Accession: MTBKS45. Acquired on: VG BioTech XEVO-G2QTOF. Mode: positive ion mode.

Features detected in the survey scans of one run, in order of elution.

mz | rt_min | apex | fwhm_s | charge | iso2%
132.530 | 10.66 | 3.8e2 | 0 | - | -
131.534 | 10.66 | 7.0e2 | 3 | - | -
89.509 | 10.67 | 5.0e2 | 1 | - | -
171.152 | 10.67 | 4.2e2 | 1 | - | -
114.019 | 10.67 | 3.7e2 | 2 | - | -
89.508 | 10.68 | 6.3e2 | 2 | - | -
143.961 | 10.68 | 3.4e2 | 1 | - | -
195.994 | 10.69 | 5.7e2 | 9 | - | -
575.504 | 10.69 | 5.5e2 | 5 | - | -
182.962 | 10.69 | 7.6e2 | 6 | - | -
156.989 | 10.69 | 4.7e2 | 1 | - | -
90.497 | 10.69 | 3.6e2 | 1 | - | -
143.961 | 10.69 | 3.7e2 | 1 | - | -
182.987 | 10.70 | 3.9e2 | 1 | - | -
149.990 | 10.70 | 3.8e2 | 1 | - | -
575.512 | 10.71 | 5.5e2 | 1 | - | -
149.025 | 10.71 | 6.2e2 | 1 | - | -
286.908 | 10.71 | 5.0e2 | 6 | - | -
160.984 | 10.71 | 3.9e2 | 2 | - | -
156.992 | 10.72 | 5.2e2 | 5 | - | -
353.270 | 10.72 | 3.4e2 | 1 | - | -
575.495 | 10.73 | 6.0e2 | 2 | - | -
91.508 | 10.73 | 5.1e2 | 1 | - | -
149.024 | 10.73 | 5.5e2 | 2 | - | -
195.995 | 10.74 | 5.1e2 | 2 | - | -
89.510 | 10.74 | 3.8e2 | 1 | - | -
171.149 | 10.74 | 4.5e2 | 2 | - | -
144.984 | 10.74 | 3.7e2 | 1 | - | -
243.887 | 10.75 | 3.4e2 | 1 | - | -
90.498 | 10.75 | 3.8e2 | 1 | - | -
186.986 | 10.75 | 5.7e2 | 1 | - | -
178.993 | 10.75 | 3.3e2 | 2 | - | -
109.522 | 10.76 | 3.6e2 | 1 | - | -
144.981 | 10.76 | 3.9e2 | 1 | - | -
142.990 | 10.77 | 3.5e2 | 2 | - | -
99.092 | 10.77 | 3.4e2 | 2 | - | -
282.910 | 10.77 | 3.4e2 | 1 | - | -
256.918 | 10.77 | 3.8e2 | 2 | - | -
165.986 | 10.78 | 3.8e2 | 2 | - | -
186.957 | 10.79 | 3.3e2 | 2 | - | -
182.963 | 10.80 | 5.7e2 | 2 | - | -
140.997 | 10.80 | 5.3e2 | 6 | - | -
132.533 | 10.80 | 3.7e2 | 1 | - | -
131.535 | 10.80 | 5.2e2 | 1 | - | -
195.994 | 10.80 | 4.2e2 | 1 | - | -
186.984 | 10.81 | 5.4e2 | 2 | - | -
89.508 | 10.81 | 4.5e2 | 2 | - | -
576.506 | 10.81 | 3.8e2 | 1 | - | -
543.266 | 10.82 | 3.6e2 | 1 | - | -
131.534 | 10.82 | 3.7e2 | 1 | - | -
575.504 | 10.82 | 8.2e2 | 6 | - | -
90.510 | 10.83 | 5.9e2 | 1 | - | -
309.208 | 10.85 | 4.5e2 | 2 | - | -
338.336 | 10.85 | 3.8e2 | 1 | - | -
335.257 | 10.85 | 5.7e2 | 2 | - | -
368.424 | 10.85 | 3.5e2 | 1 | - | -
338.346 | 10.85 | 4.6e2 | 1 | - | -
182.964 | 10.87 | 3.8e2 | 1 | - | -
575.513 | 10.87 | 3.7e2 | 1 | - | -
207.158 | 10.87 | 4.7e2 | 2 | - | -
113.018 | 10.88 | 4.0e2 | 1 | - | -
640.284 | 10.88 | 3.3e2 | 1 | - | -
90.504 | 10.89 | 5.0e2 | 2 | - | -
284.912 | 10.89 | 4.7e2 | 2 | - | -
403.232 | 10.89 | 8.1e2 | 1 | - | -
639.281 | 10.89 | 8.1e2 | 1 | - | -
645.437 | 10.89 | 4.3e2 | 3 | 1 | -
627.428 | 10.90 | 8.1e2 | 2 | - | -
182.962 | 10.90 | 5.6e2 | 4 | 1 | -
575.506 | 10.90 | 4.6e2 | 2 | - | -
200.174 | 10.90 | 4.0e2 | 1 | - | -
171.139 | 10.90 | 7.7e2 | 1 | - | -
224.990 | 10.90 | 3.8e2 | 2 | - | -
112.519 | 10.90 | 3.4e2 | 2 | - | -
273.098 | 10.90 | 3.4e2 | 1 | - | -
615.410 | 10.90 | 4.0e2 | 1 | - | -
628.427 | 10.90 | 3.7e2 | 1 | - | -
69.070 | 10.90 | 3.4e2 | 1 | - | -
223.989 | 10.90 | 7.6e2 | 5 | - | -
857.559 | 10.90 | 4.5e2 | 2 | - | -
595.397 | 10.90 | 3.6e2 | 1 | - | -
228.230 | 10.93 | 4.4e2 | 3 | - | -
254.250 | 10.93 | 3.4e2 | 3 | - | -
175.149 | 10.93 | 3.4e2 | 2 | - | -
233.155 | 10.93 | 3.4e2 | 4 | - | -
615.402 | 10.93 | 8.3e2 | 4 | 1 | -
282.279 | 10.93 | 8.1e2 | 4 | - | -
187.129 | 10.93 | 6.4e2 | 2 | - | -
354.288 | 10.93 | 4.6e2 | 2 | - | -
732.547 | 10.93 | 3.7e2 | 2 | - | -
383.257 | 10.93 | 3.5e2 | 3 | - | -
157.135 | 10.93 | 8.1e2 | 2 | - | -
617.421 | 10.93 | 5.0e2 | 2 | - | -
317.210 | 10.93 | 4.9e2 | 3 | - | -
391.281 | 10.93 | 4.7e2 | 2 | - | -
267.270 | 10.93 | 3.7e2 | 3 | - | -
279.164 | 10.93 | 5.0e2 | 2 | - | -
242.248 | 10.93 | 3.9e2 | 2 | - | -
283.264 | 10.94 | 7.5e2 | 4 | - | -
221.154 | 10.94 | 3.6e2 | 1 | - | -
688.522 | 10.94 | 3.4e2 | 1 | - | -
656.285 | 10.94 | 5.8e2 | 1 | - | -
531.373 | 10.94 | 3.6e2 | 1 | - | -
183.148 | 10.94 | 6.0e2 | 1 | - | -
171.138 | 10.94 | 4.6e2 | 1 | - | -
403.235 | 10.94 | 4.1e2 | 2 | - | -
606.253 | 10.94 | 3.4e2 | 1 | - | -
382.317 | 10.94 | 4.0e2 | 3 | - | -
382.247 | 10.94 | 3.8e2 | 1 | - | -
195.124 | 10.94 | 3.6e2 | 3 | - | -
621.400 | 10.94 | 6.2e2 | 1 | - | -
157.133 | 10.94 | 5.3e2 | 1 | - | -
198.188 | 10.94 | 3.7e2 | 3 | - | -
219.177 | 10.94 | 3.5e2 | 4 | - | -
657.290 | 10.94 | 3.4e2 | 2 | - | -
151.097 | 10.94 | 5.1e2 | 1 | - | -
422.380 | 10.94 | 4.4e2 | 1 | - | -
616.416 | 10.94 | 4.1e2 | 1 | - | -
255.229 | 10.95 | 3.6e2 | 1 | - | -
644.497 | 10.95 | 5.4e2 | 2 | - | -
466.413 | 10.95 | 3.8e2 | 3 | - | -
175.149 | 10.95 | 3.4e2 | 2 | - | -
339.346 | 10.95 | 4.5e2 | 4 | - | -
438.376 | 10.95 | 4.5e2 | 1 | - | -
136.024 | 10.95 | 4.5e2 | 3 | - | -
354.284 | 10.96 | 6.3e2 | 4 | - | -
267.267 | 10.96 | 5.6e2 | 1 | - | -
337.329 | 10.96 | 3.5e2 | 1 | - | -
282.284 | 10.96 | 4.6e2 | 1 | - | -
600.416 | 10.96 | 4.1e2 | 2 | - | -
600.472 | 10.96 | 5.7e2 | 2 | 1 | -
182.961 | 10.96 | 3.7e2 | 2 | - | -
391.285 | 10.96 | 6.1e2 | 1 | - | -
174.129 | 10.96 | 5.2e2 | 5 | - | -
223.991 | 10.96 | 4.8e2 | 3 | - | -
182.192 | 10.96 | 3.6e2 | 2 | - | -
199.184 | 10.97 | 4.1e2 | 1 | - | -
133.083 | 10.97 | 4.0e2 | 2 | - | -
100.097 | 10.97 | 3.3e2 | 2 | - | -
428.340 | 10.97 | 5.6e2 | 1 | - | -
267.272 | 10.97 | 3.4e2 | 1 | - | -
251.186 | 10.97 | 6.8e2 | 1 | - | -
198.186 | 10.97 | 5.7e2 | 2 | - | -
510.436 | 10.97 | 5.9e2 | 1 | - | -
584.470 | 10.97 | 4.5e2 | 1 | - | -
143.119 | 10.97 | 3.4e2 | 1 | - | -
606.355 | 10.97 | 5.4e2 | 1 | - | -
616.414 | 10.97 | 4.3e2 | 0 | - | -
204.139 | 10.98 | 3.8e2 | 1 | - | -
147.933 | 10.98 | 6.6e2 | 2 | - | -
382.322 | 10.98 | 6.4e2 | 1 | - | -
422.387 | 10.98 | 5.0e2 | 2 | - | -
133.086 | 10.98 | 4.2e2 | 1 | - | -
109.103 | 10.98 | 3.8e2 | 1 | - | -
133.080 | 10.98 | 3.9e2 | 1 | - | -
495.390 | 10.98 | 3.9e2 | 2 | - | -
188.959 | 10.98 | 6.4e2 | 3 | - | -
124.088 | 10.98 | 4.8e2 | 1 | - | -
184.171 | 10.98 | 4.5e2 | 2 | - | -
316.204 | 10.98 | 7.4e2 | 1 | - | -
233.155 | 10.98 | 5.4e2 | 2 | - | -
571.460 | 10.98 | 5.3e2 | 2 | - | -
237.151 | 10.98 | 5.1e2 | 1 | - | -
157.135 | 10.99 | 6.8e2 | 5 | - | -
283.265 | 10.99 | 5.9e2 | 1 | - | -
174.127 | 10.99 | 5.5e2 | 1 | - | -
509.403 | 10.99 | 3.8e2 | 2 | - | -
221.153 | 10.99 | 3.5e2 | 1 | - | -
317.211 | 10.99 | 7.4e2 | 2 | - | -
167.106 | 10.99 | 5.7e2 | 3 | - | -
399.262 | 10.99 | 4.1e2 | 1 | - | -
200.203 | 10.99 | 3.4e2 | 2 | - | -
142.122 | 10.99 | 3.4e2 | 1 | - | -
540.449 | 10.99 | 5.9e2 | 2 | 1 | -
661.416 | 10.99 | 5.7e2 | 2 | 1 | -
633.417 | 10.99 | 5.4e2 | 1 | - | -
631.402 | 10.99 | 5.3e2 | 0 | - | -
497.427 | 10.99 | 5.1e2 | 2 | - | -
198.189 | 10.99 | 4.4e2 | 1 | - | -
251.047 | 10.99 | 7.8e2 | 2 | - | -
113.108 | 10.99 | 7.6e2 | 8 | - | -
617.422 | 10.99 | 6.3e2 | 2 | 1 | -
655.277 | 10.99 | 5.6e2 | 1 | - | -
125.061 | 10.99 | 5.3e2 | 2 | - | -
197.117 | 10.99 | 4.9e2 | 2 | - | -
199.179 | 10.99 | 4.7e2 | 1 | - | -
382.315 | 10.99 | 4.1e2 | 1 | - | -
291.196 | 10.99 | 3.5e2 | 2 | - | -
422.382 | 10.99 | 8.2e2 | 1 | - | -
199.174 | 10.99 | 5.6e2 | 1 | - | -
383.256 | 10.99 | 5.3e2 | 2 | - | -
237.146 | 10.99 | 4.5e2 | 1 | - | -
399.251 | 10.99 | 4.0e2 | 1 | - | -
103.133 | 10.99 | 3.9e2 | 4 | - | -
382.247 | 11.00 | 8.2e2 | 2 | - | -
299.201 | 11.00 | 5.4e2 | 2 | - | -
341.210 | 11.00 | 5.4e2 | 3 | - | -
483.405 | 11.00 | 5.3e2 | 2 | - | -
174.130 | 11.00 | 6.0e2 | 1 | - | -
554.459 | 11.00 | 5.6e2 | 1 | - | -
